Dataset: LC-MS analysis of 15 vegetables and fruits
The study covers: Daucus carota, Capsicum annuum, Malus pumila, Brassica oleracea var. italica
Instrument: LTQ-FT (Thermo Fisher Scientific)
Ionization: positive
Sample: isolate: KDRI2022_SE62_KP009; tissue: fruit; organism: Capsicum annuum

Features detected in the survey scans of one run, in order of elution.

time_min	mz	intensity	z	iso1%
51.50	789.404	2.4e4	-	-
51.50	611.329	1.9e4	-	-
51.54	1315.591	1.3e5	-	-
51.54	428.228	6.9e4	-	-
51.54	249.148	6.3e4	-	-
51.54	1045.342	4.7e4	-	-
51.54	613.693	4.7e4	-	-
51.54	694.259	4.1e4	-	-
51.54	548.379	4.1e4	-	-
51.54	503.138	3.0e4	-	-
51.54	845.070	2.7e4	-	-
51.58	485.311	1.3e5	1	26
51.58	467.300	7.4e4	-	-
51.58	415.267	5.5e4	-	-
51.58	287.236	2.3e4	-	-
51.65	963.352	9.8e4	-	-
51.65	537.715	6.4e4	-	-
51.65	249.206	2.9e4	-	-
51.69	1112.499	1.0e5	-	-
51.69	562.247	1.0e5	-	-
51.69	748.641	9.3e4	-	-
51.69	330.133	9.2e4	-	-
51.69	426.718	7.2e4	2	79
51.69	1075.420	7.1e4	-	-
51.69	661.289	5.0e4	-	-
51.69	751.774	4.6e4	-	-
51.69	538.210	4.6e4	-	-
51.69	632.228	4.5e4	-	-
51.69	701.217	3.3e4	-	-
51.74	675.749	1.6e5	-	-
51.74	399.289	9.8e4	-	-
51.74	962.244	8.2e4	-	-
51.74	419.154	7.5e4	-	-
51.74	967.423	6.6e4	-	-
51.74	689.387	6.5e4	-	-
51.74	981.529	6.0e4	-	-
51.74	559.487	5.7e4	-	-
51.74	847.060	4.6e4	-	-
51.74	1229.613	4.2e4	-	-
51.74	1124.100	3.9e4	-	-
51.74	846.067	3.8e4	-	-
51.74	1314.547	3.4e4	-	-
51.74	845.081	3.4e4	-	-
51.78	1213.589	1.6e5	-	-
51.78	1231.600	1.4e5	-	-
51.78	741.405	1.3e5	-	-
51.78	667.229	1.2e5	-	-
51.78	1107.524	1.2e5	1	61
51.78	612.645	1.2e5	-	-
51.78	325.113	1.1e5	-	-
51.78	651.232	1.1e5	-	-
51.78	1193.719	1.0e5	1	89
51.78	1051.536	1.0e5	-	-
51.78	721.541	1.0e5	-	-
51.78	685.240	9.9e4	-	-
51.78	867.602	9.8e4	-	-
51.78	561.341	9.7e4	-	-
51.78	671.962	9.5e4	-	-
51.78	487.166	9.4e4	-	-
51.78	473.185	9.0e4	-	-
51.78	1047.655	8.8e4	-	-
51.78	927.354	8.7e4	-	-
51.78	909.343	8.2e4	-	-
51.78	925.341	7.3e4	-	-
51.78	887.467	6.6e4	-	-
51.78	595.351	6.1e4	-	-
51.78	615.790	6.0e4	-	-
51.78	1130.601	5.9e4	-	-
51.78	670.707	5.8e4	-	-
51.78	1113.485	5.6e4	-	-
51.78	1122.354	4.3e4	-	-
51.78	959.350	4.2e4	-	-
51.78	562.948	3.8e4	-	-
51.78	562.073	3.7e4	-	-
51.78	749.422	3.0e4	-	-
51.81	581.209	1.5e5	-	-
51.81	289.252	1.3e5	-	-
51.81	1047.403	9.6e4	-	-
51.81	273.097	9.6e4	-	-
51.81	614.395	4.9e4	-	-
51.81	545.350	4.9e4	-	-
51.81	1127.642	4.7e4	-	-
51.81	839.156	4.6e4	-	-
51.81	257.102	4.6e4	-	-
51.81	391.283	3.3e4	-	-
51.81	563.199	3.1e4	-	-
51.85	614.281	9.0e4	-	-
51.85	613.360	7.6e4	-	-
51.89	570.232	1.2e5	2	65
51.89	750.390	7.8e4	-	-
51.89	1109.507	4.6e4	-	-
51.89	434.129	3.4e4	-	-
51.92	631.223	1.6e5	-	-
51.92	555.155	1.4e5	1	19
51.92	1081.523	9.9e4	1	70
51.92	771.378	8.6e4	1	52
51.92	537.145	7.7e4	-	-
51.92	1221.679	6.9e4	1	54
51.92	445.258	6.7e4	-	-
51.92	753.370	5.5e4	-	-
51.92	677.281	5.1e4	-	-
51.92	735.215	5.0e4	-	-
51.92	562.748	4.4e4	-	-
51.92	464.272	4.0e4	-	-
51.92	1072.476	3.9e4	-	-
51.92	317.211	3.8e4	-	-
51.92	269.226	3.2e4	-	-
51.95	643.311	1.5e5	1	45
51.95	905.965	9.1e4	-	-
51.95	432.259	6.7e4	-	-
51.95	1014.418	5.4e4	1	44
52.01	1059.640	7.4e4	-	-
52.01	926.405	7.0e4	-	-
52.06	951.382	1.3e5	1	60
52.06	825.353	5.1e4	-	-
52.06	648.266	3.4e4	-	-
52.06	401.180	2.5e4	-	-
52.11	764.368	5.9e4	1	47
52.11	980.969	4.9e4	-	-
52.11	657.779	2.9e4	-	-
52.11	1051.015	2.7e4	-	-
52.11	1155.545	2.2e4	-	-
52.15	914.463	8.6e4	1	43
52.15	956.505	7.9e4	-	-
52.15	1134.575	6.1e4	-	-
52.15	469.316	5.3e4	-	-
52.15	899.439	3.9e4	-	-
52.15	335.206	2.0e4	-	-
52.18	625.327	7.9e4	1	36
52.18	878.319	5.1e4	-	-
52.18	1237.679	3.6e4	-	-
52.18	665.299	3.1e4	-	-
52.18	989.951	2.4e4	-	-
52.22	637.271	8.2e4	-	-
52.22	475.217	2.2e4	-	-
52.22	608.328	1.9e4	-	-
52.22	643.333	1.8e4	-	-
52.27	678.371	1.3e5	1	30
52.27	481.279	8.1e4	1	20
52.27	581.259	4.8e4	-	-
52.27	616.296	4.3e4	-	-
52.27	599.271	3.9e4	-	-
52.27	1015.415	3.9e4	-	-
52.27	357.081	2.5e4	-	-
52.27	446.262	1.4e4	-	-
52.33	608.203	1.1e5	1	20
52.33	1096.953	5.0e4	-	-
52.33	429.264	4.3e4	-	-
52.33	519.132	1.5e4	-	-
52.36	755.384	8.8e4	1	36
52.36	948.496	4.6e4	-	-
52.36	1315.586	4.6e4	-	-
52.36	739.391	4.0e4	-	-
52.36	989.455	3.8e4	-	-
52.36	520.347	3.6e4	-	-
52.36	1187.684	3.6e4	-	-
52.36	1011.498	3.2e4	-	-
52.36	447.131	1.7e4	-	-
52.40	1202.543	1.3e5	-	-
52.40	847.269	6.6e4	-	-
52.40	1206.696	4.8e4	-	-
52.40	1043.626	4.2e4	-	-
52.40	685.312	3.0e4	-	-
52.40	665.193	2.6e4	-	-
52.40	575.322	1.7e4	-	-
52.44	757.399	6.9e4	-	-
52.44	701.214	6.6e4	-	-
52.44	737.377	4.2e4	-	-
52.44	683.196	3.3e4	-	-
52.44	467.296	2.8e4	-	-
52.44	613.361	1.9e4	-	-
52.44	198.185	1.7e4	-	-
52.48	605.246	1.2e5	2	64
52.48	613.232	6.0e4	-	-
52.48	591.316	5.6e4	-	-
52.52	1198.496	8.8e4	2	113
52.55	857.242	1.3e5	-	-
52.55	839.198	8.2e4	-	-
52.55	613.693	6.3e4	-	-
52.55	1197.598	5.5e4	-	-
52.55	989.468	4.9e4	-	-
52.55	751.771	4.8e4	-	-
52.55	324.207	4.4e4	-	-
52.55	436.142	3.7e4	-	-
52.55	848.272	2.6e4	-	-
52.59	614.739	1.5e5	-	-
52.59	497.114	1.4e5	-	-
52.59	505.155	1.3e5	-	-
52.59	827.402	1.3e5	-	-
52.59	612.645	1.3e5	-	-
52.59	1339.768	1.2e5	1	76
52.59	503.139	1.2e5	-	-
52.59	649.199	1.1e5	-	-
52.59	760.445	1.1e5	1	60
52.59	748.641	1.0e5	-	-
52.59	677.177	9.1e4	-	-
52.59	1036.538	8.5e4	-	-
52.59	231.050	6.9e4	-	-
52.59	1209.496	6.9e4	-	-
52.59	1131.353	6.4e4	-	-
52.59	846.066	5.5e4	-	-
52.59	1052.539	5.4e4	-	-
52.59	1318.607	5.4e4	-	-
52.59	1485.811	5.2e4	-	-
52.59	670.709	5.0e4	-	-
52.59	562.951	4.7e4	-	-
52.59	381.279	4.6e4	-	-
52.63	849.286	1.6e5	1	31
52.63	1035.538	1.6e5	1	56
52.63	541.477	1.3e5	1	55
52.63	309.118	1.3e5	-	-
52.63	750.203	1.2e5	-	-
52.63	290.087	1.1e5	-	-
52.63	561.342	1.1e5	1	48
52.63	674.482	1.1e5	-	-
52.63	399.290	1.1e5	-	-
52.63	687.534	1.0e5	-	-
52.63	973.463	9.7e4	1	55
52.63	964.824	7.1e4	-	-
52.63	851.597	6.0e4	-	-
52.63	545.351	5.8e4	-	-
52.63	863.427	5.7e4	-	-
52.63	1177.727	5.3e4	-	-
52.63	375.092	5.1e4	-	-
52.63	519.295	5.1e4	-	-
52.63	269.225	3.6e4	-	-
52.67	705.543	1.5e5	1	53
52.67	479.103	1.2e5	-	-
52.67	843.099	1.2e5	-	-
52.67	665.351	1.1e5	-	-
52.67	1299.587	1.1e5	-	-
52.67	1026.485	9.1e4	-	-
52.67	523.165	9.0e4	-	-
52.67	805.226	8.8e4	-	-
52.67	610.566	7.6e4	-	-
52.67	727.424	7.4e4	-	-
52.67	699.359	7.1e4	-	-
52.67	433.295	7.1e4	-	-
52.67	967.429	6.4e4	-	-
52.67	614.387	6.3e4	-	-
52.67	951.271	5.8e4	-	-
52.67	1277.398	5.7e4	-	-
52.67	985.279	5.7e4	-	-
52.67	577.498	5.6e4	-	-
52.67	623.151	5.4e4	-	-
52.67	273.097	5.2e4	-	-
52.67	560.322	4.2e4	-	-
52.67	397.124	4.1e4	-	-
52.67	562.174	3.7e4	-	-
52.71	249.060	1.3e5	-	-
52.71	821.218	9.9e4	-	-
52.71	1113.330	8.6e4	-	-
52.71	1156.530	7.8e4	-	-
52.71	681.344	7.3e4	-	-
52.71	615.790	6.5e4	-	-
52.71	829.424	6.0e4	-	-
52.71	847.273	5.7e4	-	-
52.71	989.448	5.4e4	-	-
52.71	683.366	5.3e4	-	-
52.71	341.087	4.7e4	-	-
52.71	635.249	3.7e4	-	-
52.71	561.194	3.6e4	-	-
52.71	613.353	2.6e4	-	-
52.76	592.211	1.5e5	-	-
52.76	935.490	1.3e5	2	97
52.76	614.281	1.3e5	-	-
52.76	737.235	1.1e5	-	-
52.76	1135.513	8.2e4	1	74
52.76	1200.004	5.3e4	-	-
52.76	858.248	3.8e4	-	-
52.76	864.428	3.4e4	-	-
52.79	752.247	1.5e5	-	-
52.79	633.742	7.3e4	2	48
52.79	1120.614	4.9e4	-	-
52.79	487.143	4.3e4	-	-
52.84	209.153	5.5e4	-	-
52.84	768.419	4.2e4	-	-
52.84	803.202	4.1e4	-	-
52.88	537.145	7.4e4	-	-
52.88	922.389	6.9e4	-	-
52.88	737.380	6.4e4	-	-
52.88	869.351	5.4e4	-	-
52.88	654.252	4.1e4	-	-
52.92	608.202	7.4e4	-	-
52.92	625.333	6.7e4	-	-
52.95	467.300	8.1e4	-	-
52.95	643.171	6.0e4	-	-
52.95	532.150	5.6e4	-	-
52.95	618.313	5.4e4	-	-
52.95	520.346	3.6e4	-	-
52.95	415.269	3.3e4	-	-
52.95	483.260	3.2e4	-	-
52.95	845.088	2.4e4	-	-
52.99	485.310	1.1e5	-	-
52.99	637.271	7.1e4	-	-
52.99	548.380	5.2e4	-	-
52.99	726.418	4.0e4	-	-
52.99	993.473	2.6e4	-	-
52.99	431.279	2.3e4	-	-
52.99	290.255	1.5e4	-	-
53.02	455.175	1.4e5	-	-
53.02	867.300	1.3e5	-	-
53.02	605.246	1.1e5	-	-
53.02	624.373	9.9e4	-	-
53.02	491.213	5.1e4	-	-
53.02	705.242	5.0e4	-	-
53.02	874.283	4.9e4	-	-
53.02	1191.018	4.5e4	-	-
53.02	599.365	4.4e4	-	-
53.02	885.308	3.1e4	-	-
53.02	1195.521	2.6e4	-	-
53.02	885.594	2.5e4	-	-
53.07	613.232	1.6e5	2	61
53.07	613.734	9.2e4	-	-
53.07	1209.493	4.4e4	-	-
53.07	613.357	3.8e4	-	-
53.07	738.272	3.1e4	-	-
53.07	773.400	2.7e4	-	-
53.10	741.406	1.3e5	1	41
53.10	1042.499	1.2e5	-	-
53.10	481.279	1.1e5	-	-
53.10	471.171	1.1e5	-	-
53.10	1198.502	7.0e4	1	111
53.10	608.329	2.3e4	-	-
53.13	980.504	3.1e4	-	-
53.13	785.289	2.8e4	-	-
53.25	1206.717	4.4e4	-	-
53.25	897.573	4.0e4	-	-
53.25	839.374	3.9e4	-	-
53.25	575.322	3.7e4	-	-
53.33	857.384	6.7e4	-	-
53.33	1044.620	3.5e4	-	-
53.40	1281.433	1.1e5	-	-
53.40	645.294	1.1e5	-	-
53.40	823.338	9.7e4	-	-
53.40	775.322	9.6e4	-	-
53.40	684.279	8.6e4	-	-
53.40	301.216	6.4e4	-	-
53.40	857.367	6.4e4	-	-
53.40	839.174	4.0e4	-	-
53.40	254.102	2.5e4	-	-
53.45	207.159	7.1e4	-	-
53.45	745.544	2.5e4	-	-
53.45	717.209	2.5e4	-	-
53.51	601.242	1.1e5	-	-
53.51	754.371	8.7e4	-	-
53.51	1204.668	7.8e4	-	-
53.51	895.556	6.2e4	-	-
53.51	942.394	5.9e4	2	128
53.51	1019.429	4.5e4	-	-
53.56	877.548	4.2e4	-	-
53.56	846.064	3.2e4	-	-
53.56	675.303	3.1e4	-	-
53.56	841.384	2.4e4	-	-
53.59	395.136	1.4e5	1	22
53.59	789.266	1.1e5	1	42
53.59	787.379	9.1e4	1	40
53.59	449.056	6.6e4	-	-
53.59	729.332	6.5e4	-	-
53.59	547.258	4.0e4	-	-
53.59	515.178	3.8e4	-	-
53.59	269.227	2.9e4	-	-
53.65	769.366	1.5e5	1	38
53.65	822.414	1.1e5	-	-
53.65	785.201	6.3e4	1	34
53.65	803.210	3.9e4	-	-
53.65	1018.312	2.8e4	-	-
53.72	603.265	1.2e5	-	-
53.72	935.467	9.6e4	1	60
53.72	457.206	6.8e4	-	-
53.72	793.277	5.9e4	-	-
53.72	323.112	4.5e4	-	-
53.72	739.784	3.3e4	-	-
53.72	483.260	2.7e4	-	-
53.72	965.268	2.7e4	-	-
53.72	391.284	2.4e4	-	-
53.82	1051.541	3.5e4	-	-
53.82	1203.674	3.4e4	-	-
53.82	947.253	2.9e4	-	-
53.82	465.282	2.7e4	-	-
53.85	1075.620	7.9e4	1	70
53.85	1052.530	3.1e4	-	-
53.89	794.452	1.3e5	1	46
53.89	689.374	1.1e5	1	33
53.89	619.259	9.7e4	-	-
53.89	591.177	6.4e4	-	-
53.89	824.431	5.2e4	-	-
53.89	306.154	5.0e4	-	-
53.89	473.202	4.9e4	-	-
53.89	881.581	3.7e4	-	-
53.89	394.208	2.3e4	-	-
53.89	863.554	2.3e4	-	-
53.93	595.345	4.1e4	-	-
53.93	901.437	3.8e4	-	-
53.93	900.438	3.7e4	-	-
53.93	863.568	2.7e4	-	-
53.93	899.428	2.6e4	-	-
53.93	471.172	2.6e4	-	-
53.93	325.113	2.5e4	-	-
53.93	737.234	1.3e4	-	-
